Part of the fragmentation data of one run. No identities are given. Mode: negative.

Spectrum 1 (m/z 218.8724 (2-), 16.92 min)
peak_mz Intensity
201.8341 208
198.9998 537
198.9820 518
190.9927 192
178.9921 392
175.0377 184
174.9904 614
170.9870 297
160.8418 1000
159.8933 118
158.8930 280
157.8850 122
154.9920 123
142.8978 199
132.9895 121
129.8668 105
127.8701 95
60.9441 250
55.3935 102

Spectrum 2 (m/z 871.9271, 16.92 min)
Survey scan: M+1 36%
peak_mz Intensity
871.9203 909
782.3125 451
701.9066 481
701.7858 1000
583.8775 448
60.9421 698
60.9392 544

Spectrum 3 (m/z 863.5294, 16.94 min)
peak_mz Intensity
704.8319 509
702.1662 760
435.0300 476
214.9786 537
213.0156 787
206.2642 565
90.9925 513
60.9444 1000

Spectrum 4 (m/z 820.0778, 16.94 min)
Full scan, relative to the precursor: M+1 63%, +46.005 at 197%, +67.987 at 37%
peak_mz Intensity
820.0797 1000
215.3223 646
215.2954 931
107.5906 117
104.5700 109
103.5893 106
90.4891 117
73.7578 106
60.8562 335
57.3377 120

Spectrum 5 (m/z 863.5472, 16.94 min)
peak_mz Intensity
682.0408 39
650.0560 64
649.0432 47
629.0397 51
580.0489 109
475.0363 39
436.0273 58
435.0226 414
407.0308 44
405.0140 33
387.0247 114
368.0225 41
367.0173 213
348.0160 33
347.0115 145
327.0062 40
218.9779 75
214.0182 75
213.0143 1000
193.0079 64

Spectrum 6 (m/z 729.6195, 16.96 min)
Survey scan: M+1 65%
peak_mz Intensity
702.4985 625
336.8885 305
301.7038 1000
127.0873 317
60.9445 975

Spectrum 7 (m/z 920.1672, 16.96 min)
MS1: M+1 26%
peak_mz Intensity
920.1690 725
702.1334 1000
615.7099 579
142.9271 561

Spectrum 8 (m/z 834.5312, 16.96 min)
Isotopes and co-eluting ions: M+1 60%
peak_mz Intensity
493.0568 146
283.2650 1000
218.0827 775
152.9956 531
78.9583 225
59.9505 132

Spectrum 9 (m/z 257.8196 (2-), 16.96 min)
peak_mz Intensity
221.8424 1000
219.8455 472
218.0730 38

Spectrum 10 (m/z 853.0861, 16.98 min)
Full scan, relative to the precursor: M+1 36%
peak_mz Intensity
853.0895 1000
821.8145 89
701.5458 156
594.7858 85
290.9658 90
213.0145 150
131.9843 97
103.9469 82
60.9432 186

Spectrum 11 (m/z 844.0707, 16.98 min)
peak_mz Intensity
744.2837 82
559.7604 67
410.7143 85
215.2329 1000
191.8415 57

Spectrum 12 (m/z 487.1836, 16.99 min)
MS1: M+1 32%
peak_mz Intensity
487.1818 628
407.0061 73
398.0240 76
355.8159 62
295.7118 67
259.1068 1000
187.9414 62
184.0927 68
173.0581 114
85.0393 72
73.0398 828

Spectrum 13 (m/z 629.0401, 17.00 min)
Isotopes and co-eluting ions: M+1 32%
peak_mz Intensity
629.0400 1000
609.0358 26
549.1346 18
481.0116 20
444.0513 14
267.8472 13
191.9118 13
181.8346 15

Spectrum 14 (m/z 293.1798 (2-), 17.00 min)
peak_mz Intensity
293.1798 1000
272.9961 57
252.9904 47
250.9421 15
249.1503 16
219.0944 20
219.0685 40
162.8375 16
96.9592 473
92.9945 19
60.5920 18

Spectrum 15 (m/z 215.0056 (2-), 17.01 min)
peak_mz Intensity
219.0979 50
219.0734 120
197.1187 65
195.0072 90
194.9874 355
182.8601 370
175.0012 46
171.1035 49
170.8704 58
167.0080 40
166.9922 256
159.0423 86
157.8624 240
140.5191 36
128.9949 91
126.8805 77
125.8725 1000
122.8934 38
116.9944 55
99.9244 35
73.0283 31
60.5908 68

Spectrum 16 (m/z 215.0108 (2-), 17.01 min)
peak_mz Intensity
219.0738 251
215.0143 313
200.1632 50
197.1172 75
194.9875 492
182.8593 456
166.9921 267
159.0424 116
157.8629 332
153.1284 55
128.9952 154
125.8724 1000
122.8937 54
118.0081 54
116.9951 72
98.0350 53
67.5032 50
60.5921 61
51.8514 44
51.3239 50

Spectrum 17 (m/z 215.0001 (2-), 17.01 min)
peak_mz Intensity
219.0568 207
197.1186 67
195.0062 108
194.9876 482
182.8595 475
171.1022 51
166.9919 261
159.0424 138
157.8616 290
155.0260 45
153.1283 91
128.9955 180
126.8804 66
125.8724 1000
116.9950 69
115.6235 51
61.1338 46
60.5888 82
50.5914 39

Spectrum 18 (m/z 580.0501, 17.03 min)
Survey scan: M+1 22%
peak_mz Intensity
580.0504 1000
560.0436 24
559.0370 17
491.0443 19
439.2783 8
367.0356 99
347.0323 9
155.9040 7
60.9539 8
60.9509 16

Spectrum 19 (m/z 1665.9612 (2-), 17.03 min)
peak_mz Intensity
833.6365 239
804.5390 262
261.7805 240
219.0682 1000
200.7263 231
195.8253 242
160.2927 268

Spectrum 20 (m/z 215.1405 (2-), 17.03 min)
peak_mz Intensity
219.0773 130
207.2293 30
195.0065 59
194.9881 271
182.8594 241
170.8694 47
166.9921 145
159.0422 52
157.8626 331
153.1278 40
128.9952 62
126.8800 70
125.8725 1000
122.8938 35
116.9951 38

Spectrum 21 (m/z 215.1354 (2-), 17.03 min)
peak_mz Intensity
219.0692 78
219.0372 37
197.1184 41
195.0063 70
194.9878 285
182.8598 305
166.9923 190
165.3412 34
159.0419 44
157.8623 276
153.1277 47
128.9953 66
126.8803 47
125.8724 1000
116.9953 41
108.4128 32
95.8358 30
94.7496 33
67.6488 33
64.6315 34
60.9427 50

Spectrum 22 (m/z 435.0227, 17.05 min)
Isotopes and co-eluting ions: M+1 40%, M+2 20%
peak_mz Intensity
435.0232 1000
415.0226 22
395.0069 10
354.9861 5
347.0122 18
328.9869 7
327.0058 23
306.9996 7
286.9951 6
249.7327 5
152.9956 18
60.9442 15

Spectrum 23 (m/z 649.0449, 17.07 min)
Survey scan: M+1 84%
peak_mz Intensity
649.0463 1000
637.7760 14
629.0388 33
580.0505 23
540.0263 13
518.7368 13
435.0233 238
415.0209 12
387.0244 24
384.1576 12
367.0192 23
347.0120 20
213.0146 37
188.7832 12
60.9427 20
58.0704 11

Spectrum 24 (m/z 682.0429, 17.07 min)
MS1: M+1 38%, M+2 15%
peak_mz Intensity
682.0425 522
650.0534 58
584.5449 41
453.0337 1000
452.9669 71
357.1607 41
239.0107 61
218.1184 231
213.0145 327
204.0133 45
143.0106 161
92.9946 56

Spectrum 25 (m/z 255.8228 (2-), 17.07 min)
peak_mz Intensity
219.8455 1000

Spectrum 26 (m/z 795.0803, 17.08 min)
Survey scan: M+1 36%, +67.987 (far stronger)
peak_mz Intensity
795.0797 1000
462.1348 345
451.1960 365
410.3393 280
276.8701 296
229.0192 290
94.9266 270

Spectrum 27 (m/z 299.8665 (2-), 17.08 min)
peak_mz Intensity
299.8669 30
263.8900 1000
262.8822 271
261.8930 467
260.8859 115
248.8657 214
246.8687 75
242.9186 32
228.9033 49
224.9082 32
221.8428 409
221.8209 37
219.8454 211
217.3595 138
187.9416 78
112.9847 241
68.9946 57
60.6549 39

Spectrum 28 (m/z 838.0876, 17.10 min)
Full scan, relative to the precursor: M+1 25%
peak_mz Intensity
838.0817 994
831.4608 397
612.4644 412
503.5197 499
413.6526 400
410.4066 393
283.2645 443
218.9607 1000
218.9362 786
114.0823 347

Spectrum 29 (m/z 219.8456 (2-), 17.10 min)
peak_mz Intensity
219.8455 1000
202.8875 16
201.8800 7
201.8346 26
187.8884 6
184.8767 11
160.8416 173
159.8939 21
158.8858 9
143.8986 10
129.8665 19
60.9444 12

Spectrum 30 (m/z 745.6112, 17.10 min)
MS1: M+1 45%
peak_mz Intensity
701.6624 706
691.3884 462
688.7333 426
576.1210 407
507.8372 402
281.2496 1000
152.9954 725
121.8586 354
73.0325 411
69.9153 348
60.9430 806

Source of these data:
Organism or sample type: Danio rerio
Instrument: Thermo Q Exactive HF-X Orbitrap
Time: 4 weeks
Genotype: tango2 mutant
Method: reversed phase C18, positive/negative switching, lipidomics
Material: muscle
Run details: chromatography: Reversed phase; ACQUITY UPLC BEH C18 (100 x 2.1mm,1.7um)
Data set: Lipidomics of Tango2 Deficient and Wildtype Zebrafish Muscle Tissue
